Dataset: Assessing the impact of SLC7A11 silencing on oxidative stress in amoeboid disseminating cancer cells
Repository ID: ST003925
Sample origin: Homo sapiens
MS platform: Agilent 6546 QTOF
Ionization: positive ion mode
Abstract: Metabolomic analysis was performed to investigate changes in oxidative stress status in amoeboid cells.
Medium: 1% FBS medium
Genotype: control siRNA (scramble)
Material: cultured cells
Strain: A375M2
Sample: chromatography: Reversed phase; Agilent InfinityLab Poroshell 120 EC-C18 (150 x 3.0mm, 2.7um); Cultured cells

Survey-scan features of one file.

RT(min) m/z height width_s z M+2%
19.00 347.181 2.2e4 7 1 -
19.00 436.340 1.7e4 46 - -
19.00 807.552 1.3e4 43 - -
19.00 121.039 1.2e4 45 - -
19.00 514.393 9.2e3 6 - -
19.00 325.198 6.1e3 8 - -
19.00 351.028 6.0e3 7 - -
19.02 504.278 1.5e4 7 1 -
19.02 805.603 1.3e4 28 1 -
19.02 251.124 9.4e3 7 - -
19.02 413.505 7.8e3 34 - -
19.02 589.249 7.2e3 4 - -
19.02 641.400 5.4e3 5 - -
19.03 457.151 1.7e4 7 1 -
19.03 435.169 1.2e4 5 1 -
19.03 470.366 1.2e4 7 1 -
19.03 337.118 9.0e3 5 - -
19.03 519.178 7.3e3 12 - -
19.03 847.425 6.9e3 4 - -
19.03 329.170 6.3e3 13 - -
19.03 559.886 5.2e3 7 - -
19.03 425.125 5.1e3 5 - -
19.05 280.161 1.5e4 44 - -
19.05 189.015 1.4e4 42 - -
19.05 377.264 6.2e3 11 - -
19.05 167.041 6.0e3 22 - -
19.07 437.212 1.3e4 9 - -
19.07 311.293 1.0e4 5 - -
19.07 607.240 9.8e3 6 - -
19.07 339.343 8.7e3 19 - -
19.07 556.450 6.2e3 13 - -
19.07 263.200 6.1e3 7 - -
19.07 320.255 5.4e3 9 - -
19.08 426.340 1.4e4 7 1 -
19.08 428.371 8.8e3 11 - -
19.08 415.313 8.2e3 22 - -
19.08 303.155 5.8e3 28 - -
19.10 451.191 1.6e4 6 - -
19.10 803.491 1.3e4 5 1 -
19.10 279.169 8.6e3 12 - -
